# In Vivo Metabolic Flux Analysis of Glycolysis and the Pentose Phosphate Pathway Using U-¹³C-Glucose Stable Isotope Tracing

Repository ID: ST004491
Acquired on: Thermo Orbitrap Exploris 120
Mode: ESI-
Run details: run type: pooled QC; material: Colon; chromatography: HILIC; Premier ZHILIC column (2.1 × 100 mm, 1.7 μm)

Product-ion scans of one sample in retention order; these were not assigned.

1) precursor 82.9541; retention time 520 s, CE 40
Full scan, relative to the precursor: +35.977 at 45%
66.9592 73
82.9543 999

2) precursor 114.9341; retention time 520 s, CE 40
71.0139 30
79.9457 22
97.9313 221
114.9343 999

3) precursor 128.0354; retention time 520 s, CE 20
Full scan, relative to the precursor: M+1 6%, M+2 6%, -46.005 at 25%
107.9359 41
117.1334 40
128.0355 999

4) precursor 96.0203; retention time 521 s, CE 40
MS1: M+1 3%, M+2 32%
60.5502 29
64.5775 27
96.0204 999

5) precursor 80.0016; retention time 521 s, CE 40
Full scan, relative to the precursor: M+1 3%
80.0017 999

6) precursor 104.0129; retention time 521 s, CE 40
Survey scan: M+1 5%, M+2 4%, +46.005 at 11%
51.1085 53
52.2843 45
56.6313 50
74.4569 48
104.0129 999

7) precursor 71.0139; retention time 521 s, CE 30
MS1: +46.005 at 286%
56.0186 310
71.0140 999

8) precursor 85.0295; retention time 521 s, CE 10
79.1079 77
85.0294 999

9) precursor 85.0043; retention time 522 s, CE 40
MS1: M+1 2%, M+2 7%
58.9103 999
82.5918 891

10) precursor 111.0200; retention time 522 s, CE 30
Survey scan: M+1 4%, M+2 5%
61.0846 159
111.0206 999

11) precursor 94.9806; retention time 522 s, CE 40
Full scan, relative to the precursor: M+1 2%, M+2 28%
76.9701 999
94.9808 703

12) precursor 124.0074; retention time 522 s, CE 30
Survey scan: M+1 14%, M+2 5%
60.8493 61
79.9575 291
104.3399 50
105.1464 54
105.7294 52
111.6906 52
119.7093 57
124.0074 999

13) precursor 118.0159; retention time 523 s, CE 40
56.0565 35
66.0098 64
66.9612 37
74.0246 93
90.0098 305
100.9259 769
118.0158 999

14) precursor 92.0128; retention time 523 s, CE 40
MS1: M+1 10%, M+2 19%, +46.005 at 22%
53.9364 168
63.9224 170
65.0145 999
66.0099 761

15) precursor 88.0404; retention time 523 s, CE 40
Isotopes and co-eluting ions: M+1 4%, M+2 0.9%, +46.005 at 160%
52.5596 55
63.2364 56
63.7926 61
88.0404 999

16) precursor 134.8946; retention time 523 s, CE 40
66.0098 294
92.0256 35
93.0206 145
99.9260 53
108.0316 186
113.0590 15
134.8947 999

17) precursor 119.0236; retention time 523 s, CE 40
59.0139 76
60.9752 58
61.9884 182
66.0098 162
76.9701 999
93.0207 70
94.9805 388
101.0063 71
101.9240 251
117.0017 61

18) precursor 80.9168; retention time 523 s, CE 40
53.0703 58
80.9169 999

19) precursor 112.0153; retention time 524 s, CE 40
68.0015 524
112.0156 999

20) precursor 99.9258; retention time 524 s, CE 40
50.8229 83
51.5800 95
65.8396 108
78.9475 125
95.3425 84
99.9259 999

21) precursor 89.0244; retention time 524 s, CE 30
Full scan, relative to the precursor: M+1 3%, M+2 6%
54.8741 26
89.0244 999

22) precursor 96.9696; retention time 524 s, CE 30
78.9591 999
78.9662 224
96.9697 625

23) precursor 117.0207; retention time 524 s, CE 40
99.9259 999
117.0207 186

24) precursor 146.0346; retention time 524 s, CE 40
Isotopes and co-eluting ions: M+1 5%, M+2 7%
61.9883 480
66.0098 999
92.0129 215
117.0209 99
118.0157 320
119.0238 309
146.0361 811

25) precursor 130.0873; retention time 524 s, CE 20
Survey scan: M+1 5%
60.1699 31
60.2900 30
125.4274 34
130.0874 999

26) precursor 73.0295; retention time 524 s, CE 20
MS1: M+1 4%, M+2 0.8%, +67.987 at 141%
55.3796 999

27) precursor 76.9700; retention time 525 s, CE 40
76.9701 999

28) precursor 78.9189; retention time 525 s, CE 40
57.1849 51
78.9190 999

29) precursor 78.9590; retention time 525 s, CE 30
56.1136 166
78.9591 999

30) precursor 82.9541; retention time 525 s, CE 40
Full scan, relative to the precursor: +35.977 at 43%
82.9541 999
83.0130 165
83.0253 237

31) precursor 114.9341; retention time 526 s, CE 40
97.9314 205
114.9342 999

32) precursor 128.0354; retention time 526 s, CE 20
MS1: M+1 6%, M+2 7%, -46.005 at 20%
57.2894 42
71.6327 39
100.2553 40
128.0352 999

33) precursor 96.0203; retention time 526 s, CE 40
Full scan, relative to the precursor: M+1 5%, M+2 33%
65.3907 24
74.1321 26
96.0203 999

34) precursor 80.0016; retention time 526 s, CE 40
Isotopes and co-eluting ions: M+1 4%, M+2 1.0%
52.9293 27
80.0017 999

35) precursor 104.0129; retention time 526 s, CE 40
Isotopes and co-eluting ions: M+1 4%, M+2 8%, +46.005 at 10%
56.5588 44
61.9981 46
80.8044 54
85.2632 50
104.0130 999

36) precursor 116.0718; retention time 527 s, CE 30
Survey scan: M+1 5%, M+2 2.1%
99.9259 999
116.0717 951

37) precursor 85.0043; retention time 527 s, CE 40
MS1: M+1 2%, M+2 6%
52.1864 769
52.6993 785
53.0314 941
75.6908 828
81.3279 999

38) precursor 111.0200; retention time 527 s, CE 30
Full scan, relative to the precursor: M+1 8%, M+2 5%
55.0193 176
68.0254 224
111.0203 999

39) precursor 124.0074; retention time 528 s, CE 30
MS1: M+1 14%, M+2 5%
79.9574 247
80.9646 48
85.9791 46
124.0074 999

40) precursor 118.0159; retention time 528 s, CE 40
50.9690 34
66.0098 76
74.0248 57
88.8782 34
90.0100 253
100.9261 772
118.0160 999
